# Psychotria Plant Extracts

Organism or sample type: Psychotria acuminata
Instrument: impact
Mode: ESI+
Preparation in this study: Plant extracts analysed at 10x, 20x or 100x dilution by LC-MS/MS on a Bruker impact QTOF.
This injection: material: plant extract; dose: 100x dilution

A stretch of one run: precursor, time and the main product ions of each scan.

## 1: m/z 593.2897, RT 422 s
- vs (above 50% of base peak): 139.0398 / 208.0970 / 240.1235
- s (15-50%): 170.0970 / 210.1123 / 211.0978 / 222.1150 / 352.1544 / 384.1792 / 593.2857

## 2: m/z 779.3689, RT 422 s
- vs (above 50% of base peak): 188.0711
- s (15-50%): 146.0612 / 351.1357
- m (4-15%): 144.0814 / 164.0718 / 189.0742 / 307.1469 / 352.1339 / 353.1469 / 408.1852

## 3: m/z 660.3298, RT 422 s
- vs (above 50% of base peak): 264.1230
- s (15-50%): 164.0705 / 236.1059 / 265.1246 / 266.1397 / 278.1381 / 291.1339 / 321.1806
- m (4-15%): 166.0854 / 240.1259

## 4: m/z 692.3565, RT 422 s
- vs (above 50% of base peak): 264.1223
- s (15-50%): 164.0726 / 265.1266 / 278.1375 / 308.1132 / 309.1119
- m (4-15%): 292.1506 / 321.1806 / 335.1983 / 351.1591

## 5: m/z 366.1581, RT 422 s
- vs (above 50% of base peak): 144.0813
- s (15-50%): 143.0734 / 145.0842 / 279.1132
- m (4-15%): 115.0533 / 117.0700 / 216.0941 / 262.0992 / 275.1190 / 331.1072

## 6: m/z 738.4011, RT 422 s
- vs (above 50% of base peak): 310.1640
- s (15-50%): 144.0856 / 196.0913 / 312.1235
- m (4-15%): 166.0870 / 240.1272 / 262.9409 / 307.1706 / 543.0654 / 594.3260

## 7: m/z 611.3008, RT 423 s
- vs (above 50% of base peak): 179.0709 / 222.1134 / 254.1401
- s (15-50%): 208.0974 / 211.0972 / 240.1225 / 255.1422
- m (4-15%): 180.0740 / 181.0858 / 272.1503

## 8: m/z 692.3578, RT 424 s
- vs (above 50% of base peak): 264.1237 / 278.1399
- s (15-50%): 164.0717 / 222.1487 / 266.1328 / 277.1941 / 294.1041 / 308.1164 / 321.1768 / 335.1977

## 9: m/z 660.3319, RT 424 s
- vs (above 50% of base peak): 264.1225
- s (15-50%): 164.0712 / 265.1268 / 266.1048 / 277.1920 / 278.1360 / 280.1167 / 321.1802
- m (4-15%): 254.1342 / 266.1337

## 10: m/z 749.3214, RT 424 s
- vs (above 50% of base peak): 144.0805 / 188.0719 / 325.1564 / 469.2007
- s (15-50%): 146.0602 / 281.1277 / 365.1450 / 451.1862 / 452.1865 / 749.3128

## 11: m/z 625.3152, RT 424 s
- vs (above 50% of base peak): 139.0398 / 170.0960 / 352.1541 / 384.1795
- s (15-50%): 165.0536 / 197.0821 / 254.1376 / 353.1554 / 385.1825 / 593.2858

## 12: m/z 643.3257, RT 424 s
- vs (above 50% of base peak): 153.0549 / 254.1391
- s (15-50%): 165.0550 / 179.0677 / 208.0956 / 211.0957 / 222.1111 / 224.1274 / 240.1258 / 272.1482

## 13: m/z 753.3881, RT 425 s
- vs (above 50% of base peak): 144.0810 / 325.1548
- s (15-50%): 145.0827 / 326.1520
- m (4-15%): 146.0584 / 182.0809 / 240.1261 / 281.1262 / 711.9518 / 731.3164

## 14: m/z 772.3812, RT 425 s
- vs (above 50% of base peak): 344.1503
- s (15-50%): 310.1691 / 345.1549
- m (4-15%): 196.0921 / 208.1009 / 297.1537 / 331.1483 / 456.6822 / 460.0015 / 772.3744

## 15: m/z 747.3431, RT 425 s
- vs (above 50% of base peak): 188.0701
- s (15-50%): 144.0813 / 146.0597 / 178.0857 / 221.1293 / 297.1206 / 322.1476 / 351.1329 / 366.1613 / 469.1941

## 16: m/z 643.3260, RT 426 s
- vs (above 50% of base peak): 254.1382
- s (15-50%): 153.0555 / 179.0718 / 181.0853 / 208.1008 / 211.0973 / 222.1107 / 224.1258 / 240.1209 / 255.1399

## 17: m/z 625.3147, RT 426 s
- vs (above 50% of base peak): 384.1791
- s (15-50%): 138.0555 / 139.0395 / 165.0557 / 197.0800 / 221.1286 / 254.1373 / 320.1288 / 352.1497 / 593.2845

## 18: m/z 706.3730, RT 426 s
- vs (above 50% of base peak): 278.1378
- s (15-50%): 144.0808 / 164.0703 / 279.1407
- m (4-15%): 236.1629 / 280.1544 / 307.1452 / 310.1628 / 312.1302 / 381.1825

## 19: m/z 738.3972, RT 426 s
- vs (above 50% of base peak): 310.1652
- s (15-50%): 196.0972 / 311.1673
- m (4-15%): 144.0819 / 164.0724 / 312.1224
- w (below 4%): 197.1029 / 280.1566 / 312.1655 / 738.3869

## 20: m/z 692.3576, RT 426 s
- vs (above 50% of base peak): 264.1221
- s (15-50%): 164.0714 / 222.1501 / 265.1246 / 278.1389 / 292.1520 / 321.1792
- m (4-15%): 178.0873 / 296.1533 / 335.1936

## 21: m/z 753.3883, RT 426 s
- vs (above 50% of base peak): 144.0815
- s (15-50%): 145.0841 / 325.1567 / 326.1552
- m (4-15%): 144.0138 / 180.0811 / 188.0707 / 321.0837 / 385.1692 / 412.6823

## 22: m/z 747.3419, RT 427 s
- vs (above 50% of base peak): 188.0711
- s (15-50%): 144.0811 / 146.0610 / 164.0706 / 189.0747 / 351.1349
- m (4-15%): 118.0668 / 147.0633 / 178.0852 / 353.1474

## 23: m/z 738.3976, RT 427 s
- vs (above 50% of base peak): 310.1644
- s (15-50%): 311.1662
- m (4-15%): 144.0802 / 179.0683 / 196.0960 / 308.1339 / 312.1241
- w (below 4%): 107.0515 / 131.0470 / 738.3907

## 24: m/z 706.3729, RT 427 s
- vs (above 50% of base peak): 278.1385
- s (15-50%): 164.0701 / 279.1406 / 292.1505 / 335.1928
- m (4-15%): 144.0816 / 280.1541 / 308.1017 / 308.1242 / 310.1661

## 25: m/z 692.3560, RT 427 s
- vs (above 50% of base peak): 264.1227 / 278.1354 / 321.1802
- s (15-50%): 164.0703 / 178.0864 / 265.1273 / 266.1371 / 296.1491 / 308.1113 / 335.1961

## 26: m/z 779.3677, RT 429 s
- vs (above 50% of base peak): 188.0714
- s (15-50%): 146.0602 / 164.0698 / 351.1322
- m (4-15%): 144.0810 / 189.0749 / 196.0969 / 221.1292 / 352.1393 / 383.1594

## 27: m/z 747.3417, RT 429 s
- vs (above 50% of base peak): 188.0712
- s (15-50%): 146.0625 / 351.1309 / 352.1402
- m (4-15%): 144.0812 / 164.0694 / 189.0763 / 221.1309 / 307.1447 / 353.1380

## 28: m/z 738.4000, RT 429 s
- vs (above 50% of base peak): 310.1643
- s (15-50%): 311.1668 / 312.1221
- m (4-15%): 144.0810 / 196.0977 / 307.1429 / 326.1274 / 344.1445 / 696.3573 / 738.3953

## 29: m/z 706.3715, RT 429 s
- vs (above 50% of base peak): 278.1386
- s (15-50%): 164.0704 / 279.1403 / 280.1536 / 292.1518 / 310.1635 / 335.1975
- m (4-15%): 196.1002 / 236.1636 / 662.3769

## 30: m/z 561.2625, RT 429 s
- vs (above 50% of base peak): 208.0976
- s (15-50%): 138.0559 / 209.1005 / 211.0985 / 240.1231 / 322.1429
- m (4-15%): 178.0832 / 179.0714 / 180.1014 / 221.1269

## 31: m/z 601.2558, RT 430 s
- vs (above 50% of base peak): 230.0792 / 569.2253 / 601.2495
- s (15-50%): 209.0998 / 231.0810 / 262.1060 / 352.1490 / 362.1386 / 499.1882 / 551.2155

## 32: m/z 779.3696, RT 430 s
- vs (above 50% of base peak): 188.0709
- s (15-50%): 144.0809 / 146.0602 / 164.0721 / 166.0828 / 189.0735 / 221.1259 / 307.1407 / 351.1357 / 735.3746

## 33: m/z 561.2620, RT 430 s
- vs (above 50% of base peak): 208.0962 / 240.1212
- s (15-50%): 138.0542 / 178.0844 / 179.0698 / 211.0972
- m (4-15%): 181.0862 / 209.0998 / 290.1203 / 322.1470

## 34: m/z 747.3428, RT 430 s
- vs (above 50% of base peak): 188.0708
- s (15-50%): 144.0833 / 146.0602 / 178.0861 / 221.1277 / 351.1350 / 353.1524 / 408.1889
- m (4-15%): 166.0850 / 189.0729

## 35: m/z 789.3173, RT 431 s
- vs (above 50% of base peak): 465.2021 / 789.3103
- s (15-50%): 325.1170 / 421.2119 / 466.2039 / 701.3362 / 702.3389
- m (4-15%): 281.1276 / 363.1696 / 713.2964

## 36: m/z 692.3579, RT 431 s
- vs (above 50% of base peak): 278.1386 / 321.1808
- s (15-50%): 178.0869 / 264.1230 / 277.1936 / 279.1396 / 292.1543 / 296.1506 / 322.1836 / 323.1789

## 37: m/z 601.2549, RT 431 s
- vs (above 50% of base peak): 230.0795 / 569.2278 / 601.2460
- s (15-50%): 262.1074 / 499.1798 / 551.2153 / 570.2277
- m (4-15%): 187.0356 / 208.0990 / 352.1490

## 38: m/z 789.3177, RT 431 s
- vs (above 50% of base peak): 465.2013
- s (15-50%): 466.2040 / 789.3106
- m (4-15%): 144.0853 / 281.1267 / 419.1956 / 421.2089 / 467.2032 / 701.3285 / 757.2959

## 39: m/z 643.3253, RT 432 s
- vs (above 50% of base peak): 254.1393
- s (15-50%): 179.0697 / 181.0861 / 211.0974 / 222.1125 / 240.1255 / 255.1390
- m (4-15%): 195.1281 / 197.0797 / 208.0997

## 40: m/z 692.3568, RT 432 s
- vs (above 50% of base peak): 278.1391 / 321.1802
- s (15-50%): 166.0850 / 196.0968 / 266.1376 / 277.1900 / 292.1528 / 296.1494 / 322.1854 / 336.2025

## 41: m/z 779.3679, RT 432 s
- vs (above 50% of base peak): 188.0709
- s (15-50%): 144.0809 / 146.0612 / 351.1339
- m (4-15%): 147.0632 / 164.0727 / 166.0860 / 189.0708 / 221.1301 / 307.1493

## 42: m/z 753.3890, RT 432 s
- vs (above 50% of base peak): 144.0819 / 325.1567
- m (4-15%): 182.0903 / 208.0961 / 209.1447 / 246.1332 / 273.1329 / 326.1608 / 339.1708 / 486.1369

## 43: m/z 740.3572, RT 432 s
- vs (above 50% of base peak): 310.1638
- s (15-50%): 312.1223 / 326.1357 / 344.1458
- m (4-15%): 196.0954 / 232.9415 / 311.1641 / 325.1942 / 351.1765 / 369.1803

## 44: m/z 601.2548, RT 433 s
- vs (above 50% of base peak): 230.0790 / 569.2256
- s (15-50%): 231.0824 / 262.1057 / 362.1355 / 499.1851 / 551.2184 / 570.2250 / 601.2517
- m (4-15%): 144.0824

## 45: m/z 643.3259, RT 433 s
- vs (above 50% of base peak): 179.0695 / 254.1384
- s (15-50%): 180.0827 / 181.0859 / 208.0949 / 211.0962 / 222.1122 / 240.1211 / 255.1379
- m (4-15%): 147.0443

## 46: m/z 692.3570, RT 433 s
- vs (above 50% of base peak): 278.1391 / 321.1794
- s (15-50%): 178.0852 / 208.1349 / 277.1906 / 279.1454 / 280.1524 / 292.1508 / 296.1506 / 335.1968

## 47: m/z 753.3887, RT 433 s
- vs (above 50% of base peak): 144.0807 / 325.1537
- s (15-50%): 145.0847 / 326.1590
- m (4-15%): 179.0809 / 189.0739 / 196.1002 / 208.0978 / 240.1247 / 383.7345

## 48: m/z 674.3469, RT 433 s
- vs (above 50% of base peak): 278.1401
- s (15-50%): 164.0714 / 291.2075 / 292.1536 / 335.1877
- m (4-15%): 144.0784 / 279.1447 / 281.1240 / 305.1504 / 379.2020

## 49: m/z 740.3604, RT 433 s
- vs (above 50% of base peak): 310.1658
- s (15-50%): 311.1694
- m (4-15%): 144.0805 / 196.0982 / 278.1416 / 312.1188 / 325.1854 / 326.1399 / 344.1404 / 369.1834

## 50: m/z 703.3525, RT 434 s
- vs (above 50% of base peak): 278.1394
- s (15-50%): 144.0824 / 164.0688 / 279.1418 / 292.1499 / 307.1418 / 310.1652 / 335.1953 / 701.3325
- m (4-15%): 178.0886

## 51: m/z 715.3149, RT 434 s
- vs (above 50% of base peak): 349.1544 / 587.2653
- s (15-50%): 209.1073 / 239.1147 / 350.1548 / 588.2680
- m (4-15%): 144.0835 / 317.1281 / 417.1783 / 589.2726

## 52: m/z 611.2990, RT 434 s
- vs (above 50% of base peak): 208.0976 / 240.1240
- s (15-50%): 165.0604 / 209.1029 / 211.0982 / 224.1291 / 254.1401 / 272.1526
- m (4-15%): 144.0811 / 241.1278

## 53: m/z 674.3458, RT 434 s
- vs (above 50% of base peak): 278.1390
- s (15-50%): 164.0702 / 279.1384 / 280.1576 / 291.2084 / 292.1548 / 335.1953
- m (4-15%): 178.0821 / 220.1350 / 307.1484

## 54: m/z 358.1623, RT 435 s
- vs (above 50% of base peak): 144.0811
- s (15-50%): 117.0703 / 143.0747 / 154.0676 / 155.0701 / 167.0706 / 169.0772 / 217.1048 / 294.1313 / 349.1584

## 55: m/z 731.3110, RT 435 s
- vs (above 50% of base peak): 451.1859
- s (15-50%): 144.0812 / 279.1151 / 281.1282 / 452.1913 / 731.3077
- m (4-15%): 282.1351 / 297.1233 / 307.1413 / 365.1459

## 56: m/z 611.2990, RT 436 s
- vs (above 50% of base peak): 208.0975
- s (15-50%): 138.0548 / 153.0549 / 179.0705 / 211.0969 / 224.1268 / 240.1223 / 254.1386
- m (4-15%): 209.1001 / 272.1499

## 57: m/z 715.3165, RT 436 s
- vs (above 50% of base peak): 349.1557 / 587.2630
- s (15-50%): 209.1066 / 239.1164 / 350.1576 / 588.2675
- m (4-15%): 185.1084 / 210.1113 / 418.1834 / 589.2714

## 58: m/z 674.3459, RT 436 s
- vs (above 50% of base peak): 278.1388
- s (15-50%): 164.0712 / 280.1541 / 292.1558
- m (4-15%): 178.0869 / 236.1625 / 279.1396 / 291.2003 / 293.1512 / 335.1970

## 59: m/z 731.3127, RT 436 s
- vs (above 50% of base peak): 144.0812 / 307.1462 / 451.1835
- s (15-50%): 279.1143 / 281.1284 / 282.1353 / 365.1496 / 452.1906
- m (4-15%): 263.1235 / 297.1287

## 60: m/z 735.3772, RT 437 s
- vs (above 50% of base peak): 144.0813
- s (15-50%): 145.0824 / 307.1436 / 308.1476 / 310.1635
- m (4-15%): 143.0731 / 164.0727 / 196.1017 / 311.1693 / 364.2015

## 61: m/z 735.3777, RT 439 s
- vs (above 50% of base peak): 144.0805
- s (15-50%): 145.0841 / 307.1422
- m (4-15%): 115.0496 / 281.1230 / 308.1490 / 310.1616 / 311.1600 / 312.1221 / 326.1410

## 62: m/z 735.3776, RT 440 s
- vs (above 50% of base peak): 144.0821
- s (15-50%): 145.0858 / 307.1442
- m (4-15%): 164.0753 / 281.1247 / 282.1243 / 308.1465 / 310.1640 / 312.1244 / 377.1821

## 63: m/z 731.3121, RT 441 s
- vs (above 50% of base peak): 144.0811
- s (15-50%): 279.1174 / 281.1311 / 297.1232 / 307.1433 / 319.1434 / 451.1688
- m (4-15%): 253.1107 / 377.1818 / 452.1725

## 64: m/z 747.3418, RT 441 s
- vs (above 50% of base peak): 188.0705 / 421.2112 / 745.3194
- s (15-50%): 144.0798 / 146.0610 / 307.1443 / 325.1197 / 351.1364 / 422.2123
- m (4-15%): 350.1522

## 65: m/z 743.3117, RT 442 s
- vs (above 50% of base peak): 421.2128
- s (15-50%): 422.2129
- m (4-15%): 144.0812 / 188.0730 / 221.1295 / 297.1304 / 312.1228 / 325.1153 / 326.1352 / 349.1528

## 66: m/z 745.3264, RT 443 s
- vs (above 50% of base peak): 421.2115
- s (15-50%): 146.0588 / 188.0700 / 325.1180 / 422.2151 / 423.2163 / 435.1905 / 745.3220
- m (4-15%): 144.0826 / 419.1976

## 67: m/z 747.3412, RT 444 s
- vs (above 50% of base peak): 188.0709
- s (15-50%): 144.0804 / 146.0599 / 178.0871 / 221.1286 / 307.1471 / 352.1519 / 365.1520 / 421.2121 / 435.1935

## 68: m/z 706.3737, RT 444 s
- vs (above 50% of base peak): 292.1536 / 335.1966
- s (15-50%): 144.0812 / 291.2065 / 307.1428 / 310.1638 / 312.1236
- m (4-15%): 278.1358 / 281.1329 / 336.2004

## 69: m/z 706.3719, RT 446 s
- vs (above 50% of base peak): 292.1549 / 335.1962
- s (15-50%): 144.0811 / 178.0867 / 291.2057 / 307.1483 / 310.1632 / 312.1217 / 336.2009
- m (4-15%): 293.1584

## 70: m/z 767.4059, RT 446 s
- vs (above 50% of base peak): 144.0808 / 339.1685
- s (15-50%): 145.0834
- m (4-15%): 115.0532 / 175.0401 / 196.0978 / 205.0517 / 340.1688 / 341.1908 / 478.7180

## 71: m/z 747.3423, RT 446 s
- vs (above 50% of base peak): 188.0714
- s (15-50%): 144.0813 / 146.0590 / 178.0849 / 189.0730 / 221.1280 / 349.1572 / 352.1523 / 365.1484 / 381.1805

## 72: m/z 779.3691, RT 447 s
- vs (above 50% of base peak): 188.0712
- s (15-50%): 144.0788 / 146.0609 / 178.0866 / 196.0975 / 221.1280 / 353.1518 / 365.1482 / 408.1924 / 409.1974

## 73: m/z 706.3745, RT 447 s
- vs (above 50% of base peak): 292.1546 / 335.1967
- s (15-50%): 144.0803 / 164.0720 / 278.1412 / 291.2071 / 293.1537 / 307.1413 / 310.1633 / 336.1991

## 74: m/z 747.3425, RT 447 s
- vs (above 50% of base peak): 188.0703 / 408.1893
- s (15-50%): 144.0820 / 146.0600 / 147.0626 / 178.0858 / 221.1292 / 352.1541 / 353.1465 / 381.1842

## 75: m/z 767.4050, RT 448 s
- vs (above 50% of base peak): 144.0814
- s (15-50%): 339.1709
- m (4-15%): 145.0841 / 196.0977 / 340.1735
- w (below 4%): 115.0560

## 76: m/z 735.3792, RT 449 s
- vs (above 50% of base peak): 144.0818 / 281.1298
- s (15-50%): 307.1458
- m (4-15%): 145.0820 / 170.0988 / 282.1295 / 308.1466 / 673.3289 / 733.3548 / 735.3807

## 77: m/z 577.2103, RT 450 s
- vs (above 50% of base peak): 247.0871 / 274.0971 / 501.1969
- s (15-50%): 168.0841 / 182.0832 / 273.1047 / 319.1127 / 320.1121 / 351.1343 / 545.1769

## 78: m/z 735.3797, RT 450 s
- vs (above 50% of base peak): 144.0817
- s (15-50%): 145.0839 / 281.1290 / 307.1434 / 673.3245
- m (4-15%): 282.1321 / 308.1500 / 309.1580 / 310.1541 / 733.3596

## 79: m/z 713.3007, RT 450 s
- vs (above 50% of base peak): 433.1772
- s (15-50%): 434.1780 / 713.2928
- m (4-15%): 138.0486 / 237.0985 / 281.1269 / 319.1029 / 350.1537 / 431.1569 / 435.1844

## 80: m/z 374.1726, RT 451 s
- vs (above 50% of base peak): 144.0810
- s (15-50%): 158.0948 / 209.1111 / 237.0976 / 350.1653
- m (4-15%): 131.0700 / 199.8555 / 248.1356 / 306.9773 / 307.1481

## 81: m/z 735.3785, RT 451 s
- vs (above 50% of base peak): 144.0819
- s (15-50%): 281.1275 / 307.1452
- m (4-15%): 145.0847 / 164.0703 / 170.0997 / 308.1415 / 309.1618 / 339.1713 / 364.1979

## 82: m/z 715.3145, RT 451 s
- vs (above 50% of base peak): 435.1914
- s (15-50%): 281.1286 / 436.1938 / 715.3097
- m (4-15%): 263.1189 / 282.1314 / 349.1565 / 350.1588 / 433.1774 / 437.1940

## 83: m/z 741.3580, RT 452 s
- vs (above 50% of base peak): 326.1396
- s (15-50%): 254.1184 / 325.1883 / 327.1418 / 344.1483 / 349.1592 / 369.1801 / 419.1943
- m (4-15%): 178.0922 / 381.1788

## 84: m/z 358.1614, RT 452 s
- vs (above 50% of base peak): 144.0801
- s (15-50%): 143.0766 / 234.1153 / 237.1021 / 342.2020 / 349.1551
- m (4-15%): 145.0828 / 171.0915 / 271.1192 / 316.1447

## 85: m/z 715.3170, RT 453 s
- vs (above 50% of base peak): 435.1914
- s (15-50%): 281.1288 / 436.1952
- m (4-15%): 263.1184 / 282.1317 / 349.1558 / 715.3119
- w (below 4%): 279.1128 / 350.1595 / 437.1973

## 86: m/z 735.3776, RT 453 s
- vs (above 50% of base peak): 144.0812
- s (15-50%): 145.0868 / 307.1444
- m (4-15%): 164.0718 / 221.1305 / 281.1290 / 308.1476 / 335.1755 / 339.1612 / 364.2082

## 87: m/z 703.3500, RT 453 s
- vs (above 50% of base peak): 144.0817
- s (15-50%): 307.1409 / 335.1975 / 701.3341
- m (4-15%): 145.0871 / 250.1427 / 251.1497 / 263.1559 / 277.1653 / 292.1533

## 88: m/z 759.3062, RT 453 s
- vs (above 50% of base peak): 479.1795
- s (15-50%): 279.1111 / 281.1283 / 480.1803 / 759.2996
- m (4-15%): 240.1249 / 282.1364 / 326.1354 / 393.1484 / 394.1506

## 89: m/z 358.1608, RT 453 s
- vs (above 50% of base peak): 144.0820
- s (15-50%): 143.0711 / 165.0590 / 169.0792 / 208.0889 / 209.1058 / 221.1080 / 237.1022 / 264.1199 / 349.1574

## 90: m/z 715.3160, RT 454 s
- vs (above 50% of base peak): 435.1911
- s (15-50%): 281.1286 / 436.1945 / 715.3103
- m (4-15%): 263.1187 / 349.1535 / 350.1624 / 437.2008
- w (below 4%): 279.1130 / 282.1306

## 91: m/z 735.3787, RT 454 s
- vs (above 50% of base peak): 144.0813
- s (15-50%): 145.0835 / 307.1445
- m (4-15%): 146.0863 / 268.1608 / 281.1326 / 308.1489 / 339.1683 / 364.1995 / 735.3754

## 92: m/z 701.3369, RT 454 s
- vs (above 50% of base peak): 144.0821 / 701.3335
- s (15-50%): 171.0913 / 249.1372 / 250.1515 / 251.1514 / 263.1515 / 277.1749 / 307.1457 / 308.1472

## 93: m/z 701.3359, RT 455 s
- vs (above 50% of base peak): 144.0807 / 701.3336
- s (15-50%): 221.1283 / 251.1538 / 277.1687 / 309.1627 / 373.1196
- m (4-15%): 223.1303 / 307.1416 / 403.1658

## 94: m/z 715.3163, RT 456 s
- vs (above 50% of base peak): 435.1906
- s (15-50%): 144.0794 / 281.1295 / 433.1760 / 434.1720 / 436.1937 / 713.2881 / 715.3107
- m (4-15%): 279.1103 / 349.1501

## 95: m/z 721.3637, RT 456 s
- vs (above 50% of base peak): 144.0806
- s (15-50%): 145.0870 / 221.1310 / 222.1282 / 249.1365 / 364.1349 / 364.1994 / 378.1909 / 701.3085 / 719.3476

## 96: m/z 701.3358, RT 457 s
- vs (above 50% of base peak): 144.0820
- s (15-50%): 251.1546 / 263.1539 / 277.1711 / 351.1699 / 701.3332
- m (4-15%): 145.0872 / 170.0944 / 249.1375 / 250.1451

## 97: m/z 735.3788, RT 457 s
- vs (above 50% of base peak): 144.0815
- s (15-50%): 307.1474 / 339.1711
- m (4-15%): 145.0835 / 243.1231 / 308.1454 / 309.1594 / 340.1708 / 364.2019 / 365.2090

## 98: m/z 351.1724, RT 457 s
- vs (above 50% of base peak): 144.0817 / 154.0661 / 155.0733 / 170.0967
- s (15-50%): 115.0551 / 128.0640 / 130.0676 / 143.0819 / 168.0815 / 263.1542

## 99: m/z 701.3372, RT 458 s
- vs (above 50% of base peak): 144.0816 / 701.3328
- s (15-50%): 249.1379 / 251.1532 / 263.1537 / 277.1696 / 351.1694
- m (4-15%): 170.0978 / 221.1275 / 364.2017

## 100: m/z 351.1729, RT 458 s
- vs (above 50% of base peak): 144.0818 / 155.0729 / 170.0980
- s (15-50%): 128.0614 / 130.0668 / 154.0663 / 168.0809 / 235.1236 / 247.1233 / 263.1541
